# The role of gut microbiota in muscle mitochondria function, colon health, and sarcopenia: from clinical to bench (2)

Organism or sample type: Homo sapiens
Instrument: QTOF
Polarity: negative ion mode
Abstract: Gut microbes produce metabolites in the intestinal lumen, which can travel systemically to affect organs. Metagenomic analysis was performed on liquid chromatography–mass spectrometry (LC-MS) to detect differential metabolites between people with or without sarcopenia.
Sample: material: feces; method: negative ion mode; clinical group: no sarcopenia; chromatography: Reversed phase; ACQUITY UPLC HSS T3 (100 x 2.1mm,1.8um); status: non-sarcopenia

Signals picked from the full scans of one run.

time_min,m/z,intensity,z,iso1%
7.14,511.362,3.5e2,-,-
7.14,279.233,2.7e2,-,-
7.14,203.832,2.6e2,-,-
7.14,654.310,8.1e2,-,-
7.14,611.283,4.4e2,-,-
7.15,650.280,8.8e2,-,-
7.15,627.285,6.9e2,-,-
7.16,215.125,3.4e2,-,-
7.17,155.865,9.2e2,-,-
7.17,356.170,5.3e2,-,-
7.19,194.956,3.9e2,-,-
7.20,223.134,5.0e2,-,-
7.20,135.895,3.5e2,-,-
7.21,511.361,4.1e2,-,-
7.21,257.176,3.1e2,-,-
7.22,391.284,8.6e2,-,-
7.23,595.292,3.6e2,-,-
7.23,203.832,3.3e2,-,-
7.24,256.821,3.5e2,-,-
7.24,270.974,3.4e2,-,-
7.24,138.019,3.0e2,-,-
7.24,220.845,3.0e2,-,-
7.25,224.826,3.7e2,-,-
7.25,559.328,3.1e2,-,-
7.26,206.974,3.0e2,-,-
7.27,427.214,6.7e2,-,-
7.27,467.276,4.0e2,-,-
7.29,300.141,2.9e2,-,-
7.29,465.303,3.6e2,-,-
7.30,377.199,4.3e2,-,-
7.30,469.225,3.9e2,-,-
7.31,768.861,3.3e2,-,-
7.31,171.103,3.1e2,-,-
7.32,556.328,6.8e2,-,-
7.32,223.840,4.0e2,-,-
7.33,316.134,3.6e2,-,-
7.34,499.304,3.2e2,-,-
7.35,364.938,3.8e2,-,-
7.35,191.858,3.4e2,-,-
7.36,313.238,1.3e3,-,-
7.37,169.159,6.6e2,-,-
7.38,551.303,3.7e2,-,-
7.39,243.842,2.6e2,-,-
7.39,465.310,4.0e2,-,-
7.39,247.892,3.8e2,-,-
7.40,182.930,3.7e2,-,-
7.41,559.329,5.3e2,-,-
7.43,101.002,4.0e2,-,-
7.43,499.916,3.3e2,-,-
7.43,270.974,2.9e2,-,-
7.44,529.866,3.2e2,-,-
7.44,770.859,2.7e2,-,-
7.44,377.199,3.1e2,-,-
7.45,424.245,4.1e2,-,-
7.45,197.765,3.7e2,-,-
7.48,399.183,4.5e2,-,-
7.48,493.351,3.8e2,-,-
7.48,138.019,2.8e2,-,-
7.48,981.015,2.3e2,-,-
7.49,170.887,9.0e2,-,-
7.49,395.188,4.1e2,-,-
7.49,557.221,3.9e2,-,-
7.49,944.492,3.7e2,-,-
7.49,315.126,3.1e2,-,-
7.50,965.469,5.9e2,-,-
7.50,529.199,5.5e2,-,-
7.50,569.208,4.8e2,-,-
7.51,145.865,5.3e2,-,-
7.51,571.165,3.7e2,-,-
7.52,556.217,1.3e3,-,-
7.52,572.182,6.5e2,-,-
7.52,943.488,6.1e2,-,-
7.52,191.857,4.4e2,-,-
7.52,591.189,3.9e2,-,-
7.52,279.767,3.2e2,-,-
7.52,768.862,3.2e2,-,-
7.54,554.322,3.2e2,-,-
7.54,429.259,4.9e2,-,-
7.54,424.244,4.4e2,-,-
7.54,529.866,2.9e2,-,-
7.54,240.924,2.8e2,-,-
7.56,211.133,3.6e2,-,-
7.57,846.491,5.2e2,-,-
7.57,436.246,4.9e2,-,-
7.58,437.340,8.5e2,-,-
7.58,488.237,7.9e2,-,-
7.58,499.329,3.5e2,-,-
7.59,569.312,3.8e2,-,-
7.59,472.313,2.7e2,-,-
7.59,194.956,3.5e2,-,-
7.60,515.335,1.1e3,-,-
7.60,195.139,6.2e2,-,-
7.60,193.816,3.4e2,-,-
7.60,499.916,2.8e2,-,-
7.62,710.409,3.1e2,-,-
7.63,241.793,8.6e2,-,-
7.63,171.104,4.1e2,-,-
7.64,201.834,2.8e2,-,-
7.64,449.289,1.2e3,-,-
7.64,474.243,1.0e3,-,-
7.64,172.884,7.2e2,-,-
7.64,779.545,3.7e2,-,-
7.64,550.109,3.4e2,-,-
7.65,955.968,5.3e2,-,-
7.66,571.171,4.4e2,-,-
7.66,965.469,4.3e2,-,-
7.66,943.487,4.2e2,-,-
7.66,557.222,3.5e2,-,-
7.66,509.195,3.3e2,-,-
7.66,578.200,3.2e2,-,-
7.66,591.190,3.0e2,-,-
7.66,529.197,2.5e2,-,-
7.67,97.932,3.1e2,-,-
7.68,279.766,4.4e2,-,-
7.68,220.872,2.9e2,-,-
7.68,650.864,2.6e2,-,-
7.69,239.127,2.9e2,-,-
7.70,209.904,4.5e2,-,-
7.71,141.017,1.2e3,-,-
7.71,211.000,4.4e2,-,-
7.72,770.860,3.0e2,-,-
7.72,240.924,3.0e2,-,-
7.73,59.015,1.3e3,-,-
7.73,293.175,3.7e2,-,-
7.74,499.330,8.0e2,-,-
7.74,500.335,4.4e2,-,-
7.74,472.312,4.1e2,-,-
7.74,189.861,3.8e2,-,-
7.75,446.237,3.3e2,-,-
7.78,494.362,6.6e2,-,-
7.78,182.930,3.3e2,-,-
7.78,403.215,4.0e2,-,-
7.78,102.923,3.2e2,-,-
7.78,160.936,2.7e2,-,-
7.79,493.357,1.2e3,-,-
7.79,387.252,9.0e2,-,-
7.79,634.888,4.3e2,-,-
7.80,218.876,9.6e2,-,-
7.80,493.292,7.0e2,-,-
7.80,243.790,5.0e2,-,-
7.80,311.222,3.4e2,-,-
7.80,229.127,2.7e2,-,-
7.81,270.974,3.5e2,-,-
7.81,173.013,3.3e2,-,-
7.81,214.152,3.0e2,-,-
7.82,211.946,1.3e3,-,-
7.82,199.902,7.4e2,-,-
7.82,119.947,4.7e2,-,-
7.82,197.963,3.8e2,-,-
7.82,222.829,3.3e2,-,-
7.83,255.197,2.6e2,-,-
7.84,408.251,7.6e2,-,-
7.84,497.293,4.2e2,-,-
7.84,172.142,2.8e2,-,-
7.85,197.931,3.1e2,-,-
7.87,97.931,3.9e2,-,-
7.88,389.268,3.6e2,-,-
7.88,768.862,3.3e2,-,-
7.89,650.865,3.2e2,-,-
7.91,504.331,9.6e2,-,-
7.91,194.956,3.5e2,-,-
7.92,427.178,4.3e2,-,-
7.92,191.858,3.8e2,-,-
7.93,515.303,6.4e2,-,-
7.93,189.861,3.4e2,-,-
7.93,983.990,4.0e2,-,-
7.94,408.251,1.2e3,-,-
7.94,98.957,3.3e2,-,-
7.95,469.225,7.0e2,-,-
7.95,450.262,2.7e2,-,-
7.96,473.216,3.8e2,-,-
7.96,634.887,3.3e2,-,-
7.97,178.834,4.2e2,-,-
7.97,160.935,3.2e2,-,-
7.98,218.006,3.3e2,-,-
7.98,159.939,2.3e2,-,-
7.99,523.238,9.3e2,-,-
7.99,538.185,9.0e2,1,40
7.99,241.217,8.8e2,-,-
7.99,247.892,4.3e2,-,-
7.99,877.528,4.1e2,-,-
7.99,143.991,3.9e2,-,-
7.99,536.229,2.6e2,-,-
8.00,391.284,3.9e2,-,-
8.00,311.222,2.7e2,-,-
8.01,451.304,5.6e2,-,-
8.01,191.858,4.6e2,-,-
8.01,137.892,4.4e2,-,-
8.02,391.224,4.5e2,-,-
8.03,355.248,4.6e2,-,-
8.03,102.924,3.4e2,-,-
8.03,194.956,3.2e2,-,-
8.04,201.025,7.0e2,-,-
8.04,420.251,5.4e2,-,-
8.04,216.854,3.0e2,-,-
8.05,281.247,2.7e2,-,-
8.06,535.398,1.3e3,-,-
8.06,511.354,5.1e2,-,-
8.06,249.149,4.9e2,-,-
8.07,255.197,3.2e2,-,-
